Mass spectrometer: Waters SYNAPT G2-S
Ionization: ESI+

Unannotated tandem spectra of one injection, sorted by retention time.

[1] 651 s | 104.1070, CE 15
peaks <- data.frame(mz = c(104.1073),
  intensity = c(100.00))

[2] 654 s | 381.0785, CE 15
peaks <- data.frame(mz = c(102.1367, 105.0212, 128.1345, 130.9476, 136.0640, 148.0616, 151.0876, 186.1714, 217.2004, 252.0740, 265.1566, 276.7651, 337.9756, 381.0776),
  intensity = c(84.67, 53.96, 50.63, 40.67, 57.28, 39.84, 48.14, 34.86, 34.86, 36.52, 46.48, 35.69, 40.67, 100.00))

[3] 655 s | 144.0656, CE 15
peaks <- data.frame(mz = c(113.0481, 140.0250, 144.0652),
  intensity = c(50.00, 100.00, 57.91))

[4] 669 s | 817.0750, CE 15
peaks <- data.frame(mz = c(128.9544, 288.8604, 304.8329, 414.0149, 438.2403, 577.2233, 723.3111, 745.2874, 757.8231, 759.8124, 778.3723, 784.3917, 801.2776, 817.0850),
  intensity = c(31.38, 52.76, 38.28, 100.00, 32.42, 35.88, 29.65, 31.38, 53.80, 31.03, 34.48, 32.08, 31.73, 30.34))

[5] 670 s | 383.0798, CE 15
peaks <- data.frame(mz = c(104.1078, 108.0107, 135.9876, 138.0522, 168.0446, 175.9655, 226.0984, 229.1570, 243.1201, 252.0320, 265.1138, 297.0516, 323.0245, 383.0795),
  intensity = c(42.68, 13.84, 13.59, 13.27, 23.71, 19.59, 26.22, 15.80, 14.58, 15.17, 23.39, 28.27, 13.51, 100.00))

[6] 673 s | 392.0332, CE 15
peaks <- data.frame(mz = c(124.9377, 128.9537, 142.9472, 180.0254, 238.9697, 256.9790, 256.9845, 272.0746, 290.0854, 291.0887, 374.0229, 375.0241, 376.0216, 392.0326),
  intensity = c(62.79, 5.00, 13.11, 8.87, 3.52, 12.72, 3.52, 3.82, 50.54, 3.62, 100.00, 10.69, 2.20, 42.94))

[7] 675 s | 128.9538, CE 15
peaks <- data.frame(mz = c(102.9946, 104.9253, 105.8469, 106.8613, 112.8487, 113.1325, 116.8621, 116.8745, 116.9504, 117.0556, 121.0379, 122.0485, 128.9556),
  intensity = c(100.00, 37.57, 98.29, 53.47, 39.65, 27.59, 37.94, 41.38, 56.88, 36.21, 25.85, 39.65, 32.76))

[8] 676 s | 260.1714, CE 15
peaks <- data.frame(mz = c(115.0879, 116.0717, 124.9375, 158.0943, 158.1286, 164.9277, 164.9335, 173.0931, 186.9120, 203.1494, 215.1383, 216.1442),
  intensity = c(2.31, 3.14, 4.03, 2.87, 3.24, 7.08, 3.59, 3.59, 100.00, 3.51, 6.22, 2.60))

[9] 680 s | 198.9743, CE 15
peaks <- data.frame(mz = c(100.9392, 101.0788, 105.9325, 106.0904, 110.0205, 111.9199, 126.8272, 132.1213, 134.1058, 150.0155, 150.8564, 155.1202, 167.1912, 198.9739),
  intensity = c(35.57, 35.57, 96.14, 39.43, 30.74, 34.42, 66.36, 43.26, 24.95, 37.50, 28.86, 27.88, 54.79, 100.00))

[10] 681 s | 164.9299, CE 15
peaks <- data.frame(mz = c(105.1381, 157.5148, 164.9295),
  intensity = c(100.00, 60.01, 64.01))

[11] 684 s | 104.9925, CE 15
peaks <- data.frame(mz = c(100.1060, 101.2815, 101.8631),
  intensity = c(100.00, 77.49, 42.90))

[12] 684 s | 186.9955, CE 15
peaks <- data.frame(mz = c(100.9805, 104.0733, 115.0613, 117.8436, 120.0458, 123.0894),
  intensity = c(100.00, 53.75, 40.78, 33.36, 42.63, 36.35))

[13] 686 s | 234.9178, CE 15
peaks <- data.frame(mz = c(128.9533, 137.0201, 164.9303),
  intensity = c(100.00, 7.35, 29.35))

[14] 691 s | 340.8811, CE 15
peaks <- data.frame(mz = c(128.9536, 154.8427, 162.0832, 164.9256, 164.9320, 186.9118, 188.9171, 226.9059, 234.9147, 240.2341, 326.9635),
  intensity = c(61.08, 2.82, 2.15, 2.71, 16.72, 100.00, 2.01, 4.39, 2.33, 3.30, 3.88))

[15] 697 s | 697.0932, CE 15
peaks <- data.frame(mz = c(142.9480, 156.0143, 164.9302, 256.9807, 257.9619, 278.9616, 352.0610, 353.0647, 368.0200, 390.0041, 391.0067, 436.0008, 454.0067, 697.0930),
  intensity = c(8.63, 35.06, 57.86, 13.62, 7.00, 10.87, 74.07, 7.40, 24.55, 100.00, 10.17, 12.52, 28.93, 85.84))

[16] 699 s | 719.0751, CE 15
peaks <- data.frame(mz = c(128.9534, 164.9304, 288.8604, 350.8329, 387.0102, 390.0056, 398.8420, 510.9398, 580.7692, 629.6831, 661.8161, 670.6033, 688.0963, 704.2653),
  intensity = c(53.81, 100.00, 29.47, 37.28, 29.81, 30.25, 34.94, 25.85, 31.98, 32.32, 31.62, 42.38, 42.38, 25.85))

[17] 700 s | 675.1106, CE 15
peaks <- data.frame(mz = c(110.0709, 148.9259, 164.9310, 186.9137, 196.0206, 233.9815, 266.8779, 275.9921, 368.0228, 407.1141, 430.0112, 531.9528, 531.9621, 618.1044),
  intensity = c(24.50, 30.27, 60.84, 23.91, 47.41, 25.10, 74.12, 24.69, 100.00, 53.76, 29.76, 97.85, 94.58, 43.09))

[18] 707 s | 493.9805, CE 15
peaks <- data.frame(mz = c(124.9379, 142.9485, 164.9288, 244.8979, 290.0861, 358.9273, 374.0223, 375.0256, 392.0302, 392.0383, 393.0374, 399.1153, 475.9712, 493.9820),
  intensity = c(14.53, 6.57, 8.37, 5.77, 4.05, 5.01, 100.00, 9.23, 16.39, 9.88, 4.77, 8.64, 8.76, 8.53))

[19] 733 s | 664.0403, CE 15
peaks <- data.frame(mz = c(136.0620, 177.0345, 231.0429, 261.1264, 293.0996, 296.9535, 312.0467, 314.9648, 330.0577, 334.0298, 437.1502, 450.0178, 535.1313, 566.1920),
  intensity = c(25.12, 15.93, 18.31, 15.23, 31.67, 14.95, 14.70, 71.29, 16.16, 18.85, 100.00, 49.44, 21.31, 64.75))

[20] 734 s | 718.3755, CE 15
peaks <- data.frame(mz = c(136.0638, 169.0966, 180.0896, 181.0870, 199.1035, 227.1030, 256.9810, 310.7399, 618.3220, 623.9879, 627.3105, 654.8274, 681.6766, 711.3818),
  intensity = c(33.40, 31.08, 100.00, 28.64, 33.72, 76.86, 30.08, 28.08, 56.98, 77.49, 31.08, 33.42, 29.76, 32.08))

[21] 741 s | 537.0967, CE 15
peaks <- data.frame(mz = c(130.0496, 136.0618, 137.0646, 142.0860, 177.0309, 185.0373, 231.0391, 231.0463, 293.0996, 295.0970, 410.0154, 428.0331, 437.1514, 507.9979),
  intensity = c(5.29, 100.00, 6.13, 6.12, 6.32, 5.50, 3.86, 3.35, 16.64, 4.03, 3.58, 9.11, 31.32, 8.03))

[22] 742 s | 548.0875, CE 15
peaks <- data.frame(mz = c(136.0624, 137.0642, 200.9319, 204.9048, 222.9138, 231.0430, 250.0906, 296.9539, 302.8810, 312.0480, 330.0598, 334.0328, 428.0374, 437.1508),
  intensity = c(100.00, 7.36, 8.95, 6.58, 6.64, 7.10, 6.89, 6.73, 10.13, 17.19, 11.81, 12.71, 11.16, 13.42))

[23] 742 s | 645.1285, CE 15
peaks <- data.frame(mz = c(136.0616, 137.0640, 162.0215, 179.0502, 185.0367, 199.0710, 231.0433, 232.0482, 266.9930, 387.0452, 387.0522, 428.0367, 516.0845, 527.1534),
  intensity = c(100.00, 8.09, 6.07, 6.75, 5.09, 6.99, 24.21, 5.16, 5.51, 16.91, 9.34, 23.45, 6.82, 7.07))

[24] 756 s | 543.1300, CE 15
peaks <- data.frame(mz = c(113.0093, 122.0034, 129.1034, 155.0827, 183.1229, 213.1612, 250.2870, 311.7813, 348.2905, 483.1141, 509.0789, 522.0107, 539.5560, 543.1302),
  intensity = c(0.55, 0.91, 0.89, 0.70, 0.63, 0.81, 1.08, 1.19, 0.62, 1.18, 0.56, 0.65, 0.96, 100.00))

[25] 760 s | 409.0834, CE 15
peaks <- data.frame(mz = c(100.0756, 123.0544, 136.0626, 139.0310, 153.0678, 185.0382, 231.0395, 231.0461, 232.0474, 246.1799, 288.1672, 288.1925, 289.1942, 373.2188),
  intensity = c(24.84, 11.77, 12.16, 22.92, 14.25, 100.00, 54.54, 99.80, 11.37, 19.52, 13.46, 94.43, 21.11, 11.44))

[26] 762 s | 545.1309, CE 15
peaks <- data.frame(mz = c(110.0739, 130.0501, 155.0811, 175.0380, 200.9409, 240.1316, 261.9316, 322.1953, 368.1336, 387.9226, 476.6914, 509.0723, 527.0905, 545.1329),
  intensity = c(3.28, 5.67, 3.94, 2.81, 7.00, 3.76, 2.91, 2.91, 2.76, 2.81, 3.80, 4.53, 3.16, 100.00))

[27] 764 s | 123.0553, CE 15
peaks <- data.frame(mz = c(123.0518),
  intensity = c(100.00))

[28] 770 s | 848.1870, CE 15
peaks <- data.frame(mz = c(110.0716, 120.0801, 129.1019, 217.1321, 782.4481, 798.4628, 800.9927, 811.8347, 815.4075, 828.6287, 829.0842, 833.9609, 839.4741, 839.5650),
  intensity = c(63.13, 100.00, 37.79, 39.97, 35.96, 40.11, 30.98, 41.26, 29.13, 35.82, 30.54, 28.98, 31.69, 29.98))

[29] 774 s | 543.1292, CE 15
peaks <- data.frame(mz = c(120.0448, 129.0676, 130.0502, 136.0633, 150.1530, 168.0668, 178.0722, 221.1365, 235.1540, 315.1722, 390.2616, 415.2211, 526.3144, 543.1326),
  intensity = c(5.92, 6.93, 10.94, 7.26, 11.84, 6.12, 8.33, 6.62, 6.42, 5.92, 10.34, 9.53, 6.52, 100.00))

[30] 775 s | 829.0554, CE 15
peaks <- data.frame(mz = c(110.0712, 129.1033, 136.0742, 221.0880, 227.1548, 281.0479, 341.0176, 347.7115, 355.0699, 782.4091, 784.2223, 792.7988, 808.8402, 825.7104),
  intensity = c(32.69, 43.53, 32.74, 27.05, 32.15, 70.02, 45.56, 49.61, 100.00, 24.93, 36.16, 35.79, 25.32, 24.74))

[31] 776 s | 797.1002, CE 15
peaks <- data.frame(mz = c(110.0695, 120.0806, 129.1018, 136.0763, 184.0731, 443.0639, 506.0983, 507.1038, 709.8150, 710.3561, 719.1849, 773.0660, 783.3759, 793.3881),
  intensity = c(42.73, 77.77, 100.00, 69.68, 49.62, 71.22, 42.30, 38.93, 43.55, 44.23, 41.53, 40.16, 38.14, 48.36))

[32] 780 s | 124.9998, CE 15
peaks <- data.frame(mz = c(125.0005),
  intensity = c(100.00))

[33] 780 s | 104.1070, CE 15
peaks <- data.frame(mz = c(104.1072),
  intensity = c(100.00))

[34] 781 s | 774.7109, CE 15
peaks <- data.frame(mz = c(130.0498, 136.0399, 177.0330, 231.0438, 238.0676, 238.0732, 257.0766, 355.0756, 421.0824, 421.0906, 484.1190, 550.1199, 740.1861, 766.3945),
  intensity = c(41.82, 26.56, 83.84, 100.00, 18.60, 32.57, 33.98, 45.68, 63.67, 18.29, 25.90, 22.42, 19.79, 24.19))

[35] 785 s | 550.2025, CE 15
peaks <- data.frame(mz = c(104.1076, 124.0364, 125.0004, 184.0736, 185.0742, 231.0426, 367.1390, 368.1453),
  intensity = c(19.12, 2.21, 9.43, 100.00, 2.96, 2.70, 15.27, 3.34))

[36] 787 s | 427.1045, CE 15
peaks <- data.frame(mz = c(136.0619, 158.9493, 176.9938, 184.9664, 185.9682, 186.1285, 202.9760, 244.0395, 245.0427, 246.9211, 324.3259, 338.0198, 350.0215, 368.0307),
  intensity = c(75.34, 6.26, 4.87, 40.60, 3.69, 3.48, 3.49, 100.00, 9.10, 3.52, 5.16, 3.44, 29.13, 5.50))

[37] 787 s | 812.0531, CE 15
peaks <- data.frame(mz = c(109.0750, 120.0802, 129.1022, 136.0765, 184.0756, 365.1913, 663.3227, 672.8661, 713.9915, 737.1593, 744.8590, 744.9812, 773.7482, 809.2266),
  intensity = c(43.07, 67.48, 84.23, 50.24, 56.15, 65.53, 52.64, 78.47, 100.00, 46.41, 53.32, 44.02, 72.71, 89.45))

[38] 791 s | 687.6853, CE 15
peaks <- data.frame(mz = c(106.0251, 107.0003, 116.0787, 120.0612, 127.8773, 128.0222, 129.1035, 130.8933, 182.8416, 207.0326, 208.2596, 536.1847, 682.0095, 687.6852),
  intensity = c(27.54, 23.82, 24.01, 24.29, 29.71, 30.49, 71.04, 28.54, 55.71, 27.86, 27.54, 24.21, 39.28, 100.00))

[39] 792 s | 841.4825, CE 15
peaks <- data.frame(mz = c(110.0709, 120.0817, 129.1021, 212.1045, 799.5342, 810.6782, 812.9694, 815.5539, 818.3186, 824.7870, 828.4341, 834.6567, 837.7867, 841.4700),
  intensity = c(15.43, 13.55, 12.41, 9.67, 14.04, 8.19, 8.38, 10.92, 9.59, 14.28, 10.80, 11.94, 15.62, 100.00))

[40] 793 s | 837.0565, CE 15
peaks <- data.frame(mz = c(129.1013, 130.0501, 136.0758, 154.1426, 167.0832, 700.0057, 735.2396, 751.0098, 752.9930, 771.4022, 811.8228, 821.8793, 825.7286, 835.3677),
  intensity = c(80.84, 61.77, 76.50, 100.00, 89.30, 60.09, 84.15, 80.89, 75.43, 73.80, 89.09, 66.67, 60.09, 68.30))

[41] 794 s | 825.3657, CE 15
peaks <- data.frame(mz = c(110.0723, 120.0799, 129.1025, 136.0631, 136.0753, 704.0333, 715.6543, 760.4016, 772.8900, 777.6732, 789.3576, 789.6034, 816.0219, 818.4341),
  intensity = c(100.00, 53.75, 84.98, 55.82, 85.85, 66.49, 62.51, 55.50, 51.52, 44.91, 66.49, 63.87, 50.22, 51.93))

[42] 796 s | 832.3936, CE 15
peaks <- data.frame(mz = c(120.0809, 207.0295, 221.0842, 266.9975, 281.0520, 282.0519, 326.9664, 341.0139, 355.0687, 356.0703, 357.0677, 400.9784, 429.0826, 828.4060),
  intensity = c(15.37, 20.94, 61.04, 20.48, 72.27, 15.49, 16.64, 28.91, 100.00, 30.37, 20.73, 13.89, 14.18, 14.12))

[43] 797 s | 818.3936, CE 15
peaks <- data.frame(mz = c(110.0717, 120.0823, 129.1038, 681.3588, 771.7134, 777.3878, 778.0397, 782.3925, 795.3709, 799.9791, 800.3808, 804.8499, 815.6643, 818.4033),
  intensity = c(92.92, 96.73, 100.00, 74.22, 62.06, 94.68, 97.56, 75.49, 68.26, 96.09, 65.48, 85.55, 92.38, 83.15))

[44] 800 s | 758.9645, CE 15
peaks <- data.frame(mz = c(110.0725, 147.0657, 207.0324, 221.0838, 262.7245, 281.0508, 282.0515, 283.0520, 316.1116, 341.0154, 341.0224, 355.0683, 429.0891, 443.2272),
  intensity = c(11.79, 24.62, 26.95, 22.23, 13.99, 100.00, 34.25, 23.38, 15.12, 22.92, 17.79, 12.35, 12.90, 12.36))

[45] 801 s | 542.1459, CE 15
peaks <- data.frame(mz = c(112.0897, 127.0387, 129.1036, 233.9912, 257.8397, 321.0582, 322.0636, 323.0526, 323.0629, 393.8676, 422.0979, 422.1084, 505.3202, 542.1451),
  intensity = c(1.67, 2.90, 1.99, 2.15, 4.83, 15.69, 3.34, 1.96, 3.82, 3.09, 2.13, 5.32, 2.94, 100.00))

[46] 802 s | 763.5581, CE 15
peaks <- data.frame(mz = c(120.0813, 129.1032, 225.8916, 245.9873, 285.1381, 316.1096, 626.1288, 708.4883, 721.3912, 723.3791, 723.7067, 741.5824, 748.2576, 763.5535),
  intensity = c(73.24, 100.00, 50.78, 55.62, 38.40, 41.06, 50.39, 53.61, 56.79, 49.61, 41.99, 38.79, 41.99, 48.46))

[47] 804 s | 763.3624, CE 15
peaks <- data.frame(mz = c(103.0645, 103.8610, 117.8698, 129.1029, 131.1372, 154.8481, 157.1218, 357.0161, 730.5134, 738.5217, 742.4102, 746.3455, 751.8906, 759.3619),
  intensity = c(63.62, 44.29, 54.83, 55.37, 100.00, 81.84, 44.58, 41.94, 63.62, 96.48, 41.94, 52.39, 78.32, 42.24))

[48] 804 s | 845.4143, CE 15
peaks <- data.frame(mz = c(120.0811, 129.1023, 785.4014, 788.3956, 789.7607, 796.2746, 828.9628, 829.4321, 833.0002, 835.1287, 838.7215, 838.8398, 838.9094, 839.4098),
  intensity = c(46.46, 100.00, 60.60, 43.07, 57.23, 43.07, 73.24, 65.87, 53.22, 94.78, 60.30, 88.33, 48.61, 71.29))

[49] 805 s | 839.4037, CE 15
peaks <- data.frame(mz = c(110.0715, 120.0802, 129.0667, 129.1028, 136.0629, 278.8671, 503.2871, 662.5454, 735.1628, 738.4196, 804.1885, 807.8430, 823.4032, 837.4281),
  intensity = c(78.96, 68.46, 43.97, 68.80, 46.41, 48.58, 44.34, 57.81, 44.34, 47.88, 51.07, 42.55, 100.00, 67.04))

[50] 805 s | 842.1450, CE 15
peaks <- data.frame(mz = c(110.0708, 129.1027, 136.0774, 156.2049, 736.8349, 742.6184, 751.1049, 791.6146, 813.6907, 825.7033, 835.3303, 838.3392, 838.9527, 840.4893),
  intensity = c(100.00, 45.58, 50.83, 61.77, 59.52, 45.58, 45.58, 49.34, 51.22, 62.55, 47.09, 65.19, 64.40, 69.68))

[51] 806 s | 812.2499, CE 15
peaks <- data.frame(mz = c(112.0893, 129.1038, 136.0606, 136.0753, 487.2379, 707.3495, 755.3981, 779.5530, 782.9175, 790.0714, 798.1895, 801.8532, 802.8975, 810.1258),
  intensity = c(55.03, 84.62, 64.75, 100.00, 48.54, 49.46, 54.54, 71.68, 76.76, 50.39, 59.62, 59.62, 51.76, 52.69))

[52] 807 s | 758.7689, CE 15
peaks <- data.frame(mz = c(127.8487, 129.1019, 147.0643, 207.0325, 221.0843, 227.0668, 281.0501, 282.0516, 283.0498, 326.9656, 341.0163, 355.0663, 355.0743, 415.0327),
  intensity = c(9.13, 23.77, 21.19, 23.12, 38.62, 15.38, 100.00, 33.23, 9.46, 13.93, 33.47, 9.86, 10.17, 15.28))

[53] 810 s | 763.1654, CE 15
peaks <- data.frame(mz = c(110.0718, 115.0849, 129.1017, 167.0803, 240.0996, 622.6930, 659.6349, 718.8556, 725.3632, 746.3323, 750.4104, 751.1727, 755.3577, 757.8163),
  intensity = c(66.80, 38.72, 100.00, 58.45, 40.62, 55.42, 64.16, 47.83, 40.99, 38.33, 38.77, 40.62, 56.05, 51.61))

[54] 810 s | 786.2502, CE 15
peaks <- data.frame(mz = c(110.0717, 120.0803, 129.1040, 184.0704, 545.7611, 686.1929, 715.8878, 720.1859, 722.9807, 724.0824, 749.3459, 774.6474, 786.2419, 786.2577),
  intensity = c(18.91, 11.49, 9.99, 8.01, 7.39, 13.32, 7.92, 8.04, 9.30, 7.71, 8.21, 7.19, 57.91, 100.00))

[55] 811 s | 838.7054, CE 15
peaks <- data.frame(mz = c(120.0805, 129.1025, 683.3109, 703.7323, 770.3859, 772.4020, 789.2620, 803.4381, 807.4021, 819.6379, 830.6971, 833.7515, 834.3643, 836.6022),
  intensity = c(54.25, 100.00, 45.87, 63.67, 45.53, 56.84, 58.20, 39.38, 54.49, 42.80, 67.09, 45.19, 38.70, 79.10))

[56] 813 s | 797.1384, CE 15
peaks <- data.frame(mz = c(110.0722, 120.0806, 129.1032, 136.0754, 466.5491, 651.3357, 673.0933, 676.3370, 691.8710, 722.1241, 755.9950, 781.5128, 790.7614, 791.3694),
  intensity = c(79.59, 53.12, 100.00, 67.68, 84.28, 56.59, 48.51, 85.11, 58.74, 53.66, 48.93, 58.74, 57.47, 56.59))

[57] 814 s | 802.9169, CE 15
peaks <- data.frame(mz = c(110.0714, 129.0663, 129.1014, 253.3066, 712.3576, 712.5969, 713.3436, 740.7365, 751.3074, 769.3398, 780.3999, 792.0029, 795.8792, 798.3568),
  intensity = c(100.00, 48.64, 81.21, 61.02, 44.88, 49.12, 44.14, 58.70, 67.91, 66.76, 63.71, 60.80, 64.08, 52.17))

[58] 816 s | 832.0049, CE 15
peaks <- data.frame(mz = c(110.0722, 185.2149, 221.0853, 267.0001, 281.0509, 341.0167, 355.0682, 356.0701, 445.4786, 793.5452, 809.8228, 818.5065, 824.4950, 826.2783),
  intensity = c(46.14, 27.34, 71.29, 46.68, 100.00, 32.45, 99.02, 33.33, 30.30, 36.18, 45.29, 46.56, 27.64, 29.61))

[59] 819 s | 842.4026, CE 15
peaks <- data.frame(mz = c(110.0717, 120.0818, 129.1022, 145.0497, 185.0943, 612.2831, 729.3729, 799.9235, 807.8839, 819.7001, 821.2662, 833.0455, 835.3974, 839.2069),
  intensity = c(100.00, 35.33, 59.38, 26.22, 25.44, 30.64, 26.07, 32.08, 38.09, 30.18, 24.96, 26.07, 27.17, 37.13))

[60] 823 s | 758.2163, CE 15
peaks <- data.frame(mz = c(110.0717, 129.1026, 147.0647, 149.0448, 184.0728, 207.0345, 221.0842, 281.0499, 282.0511, 326.9660, 341.0170, 342.0193, 355.0695, 737.6418),
  intensity = c(19.81, 9.76, 20.70, 9.40, 10.72, 10.86, 23.35, 100.00, 15.80, 20.07, 53.86, 15.41, 11.13, 11.89))
